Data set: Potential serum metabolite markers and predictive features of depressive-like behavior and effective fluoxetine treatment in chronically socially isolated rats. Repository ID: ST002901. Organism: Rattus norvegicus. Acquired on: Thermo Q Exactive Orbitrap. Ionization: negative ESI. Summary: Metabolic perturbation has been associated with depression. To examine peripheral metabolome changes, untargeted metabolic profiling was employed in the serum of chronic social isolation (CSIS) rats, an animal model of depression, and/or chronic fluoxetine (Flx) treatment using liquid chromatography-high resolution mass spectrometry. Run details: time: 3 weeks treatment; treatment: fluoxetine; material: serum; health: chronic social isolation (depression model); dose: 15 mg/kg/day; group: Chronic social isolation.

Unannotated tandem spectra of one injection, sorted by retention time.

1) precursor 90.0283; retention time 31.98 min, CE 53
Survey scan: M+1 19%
50.046 : 139 | 90.028 : 1000

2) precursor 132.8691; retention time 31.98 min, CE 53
56.098 : 181 | 61.626 : 211 | 65.938 : 223 | 70.436 : 190 | 86.443 : 239 | 96.246 : 240 | 132.869 : 1000

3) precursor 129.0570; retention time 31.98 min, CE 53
108.574 : 925 | 117.332 : 1000

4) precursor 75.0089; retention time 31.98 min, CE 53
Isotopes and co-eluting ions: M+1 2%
53.600 : 480 | 59.703 : 433 | 71.709 : 439 | 75.009 : 1000

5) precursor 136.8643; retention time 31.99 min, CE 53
59.153 : 450 | 66.232 : 542 | 70.356 : 694 | 82.313 : 550 | 93.035 : 709 | 104.321 : 557 | 127.761 : 648 | 136.863 : 1000

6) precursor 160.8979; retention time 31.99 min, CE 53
53.777 : 803 | 60.116 : 753 | 109.417 : 948 | 123.889 : 1000

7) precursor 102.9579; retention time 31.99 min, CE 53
52.777 : 812 | 57.465 : 713 | 60.815 : 959 | 73.697 : 856 | 79.568 : 1000

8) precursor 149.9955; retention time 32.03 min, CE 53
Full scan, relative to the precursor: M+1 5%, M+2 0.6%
59.959 : 760 | 89.084 : 858 | 134.066 : 870 | 134.076 : 988 | 138.017 : 1000

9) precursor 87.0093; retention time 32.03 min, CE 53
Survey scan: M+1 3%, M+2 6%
54.912 : 1000 | 58.017 : 753 | 85.097 : 935

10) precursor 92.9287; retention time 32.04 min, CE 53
65.014 : 1000 | 85.014 : 792

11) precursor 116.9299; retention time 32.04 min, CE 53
50.923 : 130 | 62.994 : 143 | 65.076 : 170 | 73.030 : 147 | 91.973 : 171 | 99.927 : 1000 | 116.930 : 786

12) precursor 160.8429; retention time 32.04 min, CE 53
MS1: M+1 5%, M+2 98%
64.358 : 1000 | 71.567 : 768 | 84.384 : 870 | 86.061 : 824 | 121.088 : 959

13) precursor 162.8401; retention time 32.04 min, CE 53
51.914 : 935 | 53.082 : 690 | 54.053 : 1000 | 86.116 : 937

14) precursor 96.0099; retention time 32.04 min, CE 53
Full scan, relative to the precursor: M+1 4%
50.003 : 875 | 53.537 : 477 | 53.732 : 498 | 55.248 : 510 | 59.491 : 518 | 66.398 : 514 | 66.724 : 527 | 68.014 : 1000 | 91.243 : 659 | 91.975 : 833

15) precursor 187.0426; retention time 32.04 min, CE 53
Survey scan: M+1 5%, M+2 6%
55.635 : 310 | 73.846 : 318 | 115.022 : 947 | 130.682 : 356 | 140.800 : 369 | 185.291 : 344 | 187.043 : 1000

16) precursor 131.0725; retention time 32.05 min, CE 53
51.245 : 798 | 63.865 : 978 | 68.808 : 1000 | 90.409 : 996

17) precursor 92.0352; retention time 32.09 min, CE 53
51.312 : 490 | 53.888 : 478 | 54.202 : 469 | 64.200 : 473 | 78.825 : 545 | 81.288 : 511 | 89.141 : 621 | 92.035 : 1000

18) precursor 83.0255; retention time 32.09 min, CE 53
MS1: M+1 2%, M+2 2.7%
61.573 : 247 | 64.840 : 289 | 73.117 : 288 | 83.026 : 1000

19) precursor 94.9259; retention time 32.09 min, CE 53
50.330 : 974 | 55.112 : 971 | 57.330 : 1000

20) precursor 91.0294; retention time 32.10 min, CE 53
51.521 : 1000 | 51.680 : 794 | 79.424 : 935

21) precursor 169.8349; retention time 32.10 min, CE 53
56.128 : 688 | 69.793 : 761 | 81.240 : 832 | 94.353 : 820 | 105.271 : 848 | 155.689 : 1000

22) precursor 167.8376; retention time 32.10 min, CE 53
55.769 : 370 | 62.470 : 445 | 69.878 : 479 | 71.280 : 392 | 72.390 : 418 | 76.472 : 489 | 80.183 : 388 | 84.156 : 474 | 88.898 : 426 | 92.339 : 389 | 121.658 : 433 | 132.869 : 1000

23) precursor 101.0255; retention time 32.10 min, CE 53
82.953 : 623 | 91.974 : 1000 | 93.972 : 634

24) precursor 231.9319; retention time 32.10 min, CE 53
61.988 : 1000 | 67.073 : 469 | 83.012 : 435 | 111.052 : 456 | 118.157 : 610 | 132.872 : 504 | 216.767 : 584

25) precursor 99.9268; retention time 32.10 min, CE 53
68.592 : 538 | 70.874 : 510 | 84.582 : 571 | 86.263 : 576 | 92.396 : 664 | 99.927 : 1000

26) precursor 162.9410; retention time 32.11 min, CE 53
52.598 : 738 | 61.456 : 893 | 61.988 : 890 | 74.095 : 1000 | 77.894 : 917 | 83.710 : 853 | 86.447 : 920 | 87.776 : 909

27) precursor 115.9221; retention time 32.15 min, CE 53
62.071 : 675 | 65.964 : 711 | 105.023 : 769 | 115.922 : 1000

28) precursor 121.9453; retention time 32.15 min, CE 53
58.546 : 134 | 61.988 : 1000 | 91.977 : 210 | 92.243 : 176 | 97.432 : 168 | 106.804 : 157 | 113.260 : 163

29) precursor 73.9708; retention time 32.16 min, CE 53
53.601 : 916 | 54.182 : 1000

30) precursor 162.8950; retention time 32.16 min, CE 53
54.298 : 648 | 59.092 : 648 | 61.988 : 1000 | 71.364 : 677 | 74.903 : 688 | 117.400 : 772

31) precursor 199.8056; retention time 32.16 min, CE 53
56.351 : 833 | 61.394 : 790 | 61.512 : 829 | 67.507 : 996 | 113.864 : 949 | 127.882 : 1000

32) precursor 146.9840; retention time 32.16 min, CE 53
53.754 : 27 | 54.852 : 25 | 55.857 : 26 | 61.988 : 1000 | 78.959 : 27 | 93.503 : 29 | 99.522 : 33

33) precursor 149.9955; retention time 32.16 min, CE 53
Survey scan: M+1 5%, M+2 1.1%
58.487 : 800 | 67.813 : 912 | 133.191 : 1000

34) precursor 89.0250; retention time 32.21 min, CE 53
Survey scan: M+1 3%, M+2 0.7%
71.014 : 20 | 87.010 : 21 | 89.025 : 1000

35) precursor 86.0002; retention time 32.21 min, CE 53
55.562 : 240 | 57.557 : 213 | 62.360 : 193 | 70.873 : 220 | 86.000 : 1000

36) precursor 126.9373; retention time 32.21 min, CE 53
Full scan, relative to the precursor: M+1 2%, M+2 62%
50.432 : 322 | 51.399 : 349 | 56.368 : 385 | 82.947 : 1000 | 85.311 : 402 | 122.074 : 433

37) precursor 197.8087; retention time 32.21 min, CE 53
78.365 : 698 | 95.171 : 876 | 115.660 : 767 | 129.476 : 779 | 140.262 : 710 | 152.102 : 740 | 162.840 : 1000 | 188.290 : 714 | 197.807 : 918

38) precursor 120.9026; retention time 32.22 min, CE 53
53.144 : 804 | 53.301 : 739 | 58.498 : 814 | 77.205 : 788 | 78.041 : 896 | 88.779 : 853 | 91.973 : 1000 | 116.628 : 828

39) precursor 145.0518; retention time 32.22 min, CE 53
54.745 : 767 | 56.715 : 749 | 56.755 : 658 | 57.086 : 753 | 62.868 : 645 | 71.850 : 965 | 85.612 : 1000 | 97.794 : 756 | 99.757 : 756 | 117.247 : 768

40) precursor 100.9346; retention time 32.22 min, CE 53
50.354 : 895 | 51.675 : 812 | 55.250 : 801 | 58.225 : 993 | 73.937 : 937 | 89.774 : 975 | 94.397 : 1000
